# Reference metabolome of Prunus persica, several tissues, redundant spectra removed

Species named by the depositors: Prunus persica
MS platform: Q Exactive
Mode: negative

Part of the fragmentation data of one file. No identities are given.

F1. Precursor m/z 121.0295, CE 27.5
121.030 100%
103.623 3%
94.099 3%
92.534 3%
85.569 3%

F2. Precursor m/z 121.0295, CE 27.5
121.030 100%
114.372 2%
89.033 3%
71.194 2%
59.672 3%
57.118 2%
55.981 2%

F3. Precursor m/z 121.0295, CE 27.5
121.030 100%
78.290 2%
69.716 1%
60.729 1%
57.432 1%
57.237 1%

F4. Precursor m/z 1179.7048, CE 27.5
503.338 19%
502.327 5%
501.323 5%
470.337 5%
469.333 100%
439.333 2%
423.330 10%
421.314 4%
415.146 2%
406.289 7%
397.136 8%
389.286 4%
277.218 4%

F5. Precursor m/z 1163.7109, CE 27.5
675.362 6%
488.348 2%
487.344 100%
415.147 5%
397.136 16%
277.217 8%
101.024 2%
89.024 2%

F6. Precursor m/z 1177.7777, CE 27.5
721.420 10%
456.357 3%
455.354 100%
277.218 13%
207.103 7%

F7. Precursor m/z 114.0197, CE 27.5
108.899 100%
76.584 96%
60.232 91%
57.503 87%
53.977 84%
51.144 76%

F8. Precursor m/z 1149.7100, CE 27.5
636.399 4%
635.397 81%
618.388 5%
617.386 100%
573.395 9%
497.328 64%
471.349 7%
453.338 15%
277.217 3%
163.040 3%
145.030 83%
121.030 84%
119.050 69%
117.035 19%

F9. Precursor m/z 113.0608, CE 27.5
83.043 6%
68.996 100%
58.246 5%
52.562 5%
51.308 5%

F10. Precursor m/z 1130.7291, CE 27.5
635.396 35%
617.386 100%
497.328 16%
480.311 83%
471.349 7%
453.335 9%
255.233 77%
224.069 8%
163.040 6%
145.030 92%
121.030 57%
119.050 34%
117.035 26%
78.959 9%

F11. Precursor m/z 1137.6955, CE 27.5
488.349 2%
487.344 100%
469.333 7%

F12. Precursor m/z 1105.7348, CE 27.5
634.387 4%
633.381 100%
471.349 4%
469.334 4%
163.040 7%
145.030 20%
119.050 10%
117.035 6%

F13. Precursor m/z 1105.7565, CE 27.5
486.332 4%
485.328 100%
455.318 35%

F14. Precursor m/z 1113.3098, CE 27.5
552.125 13%
551.121 17%
457.115 8%
295.083 43%
285.038 8%
284.033 16%
256.034 7%
255.030 23%
227.036 18%
173.046 100%
155.035 5%
137.024 5%
121.030 27%
93.035 16%

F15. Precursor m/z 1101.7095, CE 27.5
588.401 2%
587.396 100%

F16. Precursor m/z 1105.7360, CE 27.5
634.382 4%
633.381 100%
471.351 4%
469.331 4%
163.040 6%
145.030 17%
119.050 9%
117.035 5%

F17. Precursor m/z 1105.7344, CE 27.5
634.388 2%
633.381 100%
632.369 4%
631.366 2%
471.349 3%
469.333 3%
163.040 14%
145.030 40%
119.050 21%
117.035 10%

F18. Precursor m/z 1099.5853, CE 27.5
517.318 83%
487.308 16%
470.300 2%
469.297 100%
121.030 8%

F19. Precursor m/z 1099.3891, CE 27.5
636.167 4%
635.163 51%
286.044 3%
285.041 100%
284.033 6%
257.046 10%
255.030 7%
229.051 19%
227.035 6%
213.056 3%
187.040 4%
185.061 4%
183.139 3%
163.004 3%

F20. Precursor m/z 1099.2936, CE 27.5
697.200 8%
401.089 37%
357.063 4%
313.072 15%
225.056 6%
181.066 5%
145.030 100%
121.030 75%
117.035 35%

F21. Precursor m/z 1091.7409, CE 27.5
604.394 2%
603.392 98%
488.348 2%
487.344 100%
486.330 4%
485.329 2%
469.332 2%
440.325 2%
439.323 2%

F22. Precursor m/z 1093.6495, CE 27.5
576.333 3%
503.298 3%
502.295 69%
277.218 100%
242.082 2%
78.959 6%

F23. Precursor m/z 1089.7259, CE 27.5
602.379 5%
601.376 100%
487.344 98%
469.332 13%

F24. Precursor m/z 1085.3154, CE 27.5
635.163 59%
449.147 12%
285.041 100%
284.033 5%
257.046 10%
255.030 8%
229.051 18%
227.036 8%
191.056 22%
187.040 4%
185.061 4%
173.046 4%
135.045 5%
93.035 12%

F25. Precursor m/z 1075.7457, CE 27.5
588.400 4%
587.397 100%

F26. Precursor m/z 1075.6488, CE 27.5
919.965 4%
795.692 3%
555.310 100%
519.623 3%
519.334 44%
517.320 5%
469.295 11%
302.253 3%
191.056 4%
121.030 11%
92.107 5%

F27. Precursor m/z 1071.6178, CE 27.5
799.987 2%
553.295 95%
518.323 3%
517.318 100%
487.307 27%
470.295 4%
469.297 86%
188.892 2%
173.046 3%
137.025 7%
121.030 23%
93.035 3%
92.100 4%

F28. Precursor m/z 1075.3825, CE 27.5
809.305 20%
761.285 19%
713.262 16%
613.234 15%
565.209 26%
195.066 43%
181.051 23%
166.027 18%
165.056 100%
151.040 23%
150.032 100%
149.025 43%
136.017 16%
121.030 17%

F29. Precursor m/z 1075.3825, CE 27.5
809.305 20%
761.285 19%
713.262 16%
613.234 15%
565.209 26%
195.066 43%
181.051 23%
166.027 18%
165.056 100%
151.040 23%
150.032 100%
149.025 43%
136.017 16%
121.030 17%

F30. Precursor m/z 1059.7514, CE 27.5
587.397 67%
472.352 2%
471.349 100%
191.057 4%

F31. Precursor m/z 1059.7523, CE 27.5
867.455 5%
587.397 69%
471.349 100%
283.134 4%
227.036 4%
191.057 8%
85.030 2%

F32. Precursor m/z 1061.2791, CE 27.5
353.089 23%
191.056 100%
161.025 2%
85.030 4%

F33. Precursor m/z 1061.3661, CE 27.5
417.120 20%
121.030 100%

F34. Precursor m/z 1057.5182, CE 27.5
553.173 36%
503.342 7%
456.107 4%
334.070 8%
295.083 2%
179.035 4%
173.045 4%
155.035 7%
137.024 44%
135.046 8%
134.038 2%
133.030 5%
121.030 100%
93.035 30%

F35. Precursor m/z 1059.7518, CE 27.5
588.400 3%
587.397 100%
471.349 92%

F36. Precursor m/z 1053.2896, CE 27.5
635.163 52%
285.041 100%
284.033 6%
257.046 10%
255.030 7%
241.051 3%
229.051 19%
227.036 7%
213.056 3%
211.041 2%
187.040 4%
185.061 4%
163.004 3%
93.035 2%

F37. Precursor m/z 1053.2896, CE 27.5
635.163 52%
285.041 100%
284.033 6%
257.046 10%
255.030 7%
241.051 3%
229.051 19%
227.036 7%
213.056 3%
211.041 2%
187.040 4%
185.061 4%
163.004 3%
93.035 2%

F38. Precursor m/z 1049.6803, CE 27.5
554.346 4%
480.310 68%
255.233 100%
224.069 7%
78.959 9%

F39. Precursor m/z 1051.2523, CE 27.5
593.132 100%
295.083 15%
285.041 73%
284.033 73%
257.046 6%
256.038 7%
255.030 56%
229.051 9%
227.035 30%
173.046 59%
151.004 5%
145.030 12%
121.030 12%
93.035 12%

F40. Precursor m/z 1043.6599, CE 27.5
540.315 3%
539.316 100%
503.339 79%

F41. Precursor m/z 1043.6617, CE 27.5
539.316 100%
504.341 5%
503.339 87%

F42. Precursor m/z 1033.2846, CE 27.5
419.099 86%
153.020 20%
152.012 66%
151.040 2%
121.030 6%
109.030 16%
108.022 100%

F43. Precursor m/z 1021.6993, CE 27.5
489.351 6%
488.347 15%
487.344 100%

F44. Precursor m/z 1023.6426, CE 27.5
513.307 3%
299.202 100%
277.218 92%
253.092 6%
235.082 6%
227.129 8%
209.119 60%

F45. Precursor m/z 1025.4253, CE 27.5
697.200 21%
655.189 2%
637.178 2%
327.219 3%
191.057 4%
173.046 2%
145.030 100%
117.035 33%

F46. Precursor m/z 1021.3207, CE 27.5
449.146 8%
257.082 12%
215.072 2%
191.056 100%
187.077 13%
127.040 2%
93.035 4%
85.030 7%

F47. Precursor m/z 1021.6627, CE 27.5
518.320 3%
517.318 77%
504.342 5%
503.339 100%
487.307 20%
469.297 26%
457.297 3%
451.287 4%
441.302 2%
423.293 4%
145.029 3%

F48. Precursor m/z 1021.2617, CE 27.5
603.136 7%
585.126 50%
417.120 18%
337.058 10%
259.025 17%
237.041 14%
219.030 12%
193.051 6%
175.040 8%
165.020 6%
161.025 10%
149.061 34%
135.045 6%
121.030 100%

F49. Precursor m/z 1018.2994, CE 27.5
457.115 6%
295.083 40%
173.046 100%
155.035 5%
137.025 4%
121.030 24%
111.045 4%
93.035 15%
71.014 2%

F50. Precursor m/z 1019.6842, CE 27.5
501.324 4%
488.347 3%
487.344 100%

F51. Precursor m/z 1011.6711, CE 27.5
523.321 29%
488.346 2%
487.344 100%

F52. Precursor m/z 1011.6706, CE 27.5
523.321 39%
488.350 5%
487.344 100%

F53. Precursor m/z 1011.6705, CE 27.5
523.321 100%
471.350 4%
118.014 2%
82.200 2%
74.657 2%

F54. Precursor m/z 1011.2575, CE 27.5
593.131 98%
447.094 3%
285.041 63%
284.033 100%
257.046 5%
256.038 8%
255.030 71%
229.051 7%
227.036 38%
163.040 3%
151.004 5%
145.030 16%
121.030 15%
119.050 4%

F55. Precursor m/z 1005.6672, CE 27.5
504.340 2%
503.337 44%
502.326 19%
501.323 100%
471.312 5%
455.308 5%
454.305 16%
453.302 81%

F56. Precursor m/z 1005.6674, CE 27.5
503.338 43%
502.327 19%
501.323 100%
471.313 5%
455.309 6%
454.305 16%
453.302 81%

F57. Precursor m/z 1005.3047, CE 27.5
420.105 2%
419.099 81%
163.040 3%
153.020 19%
152.012 64%
151.040 2%
121.029 7%
109.030 16%
108.022 100%

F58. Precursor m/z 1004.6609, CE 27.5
1004.664 2%
502.295 28%
488.347 3%
487.344 100%
277.218 19%
78.959 3%
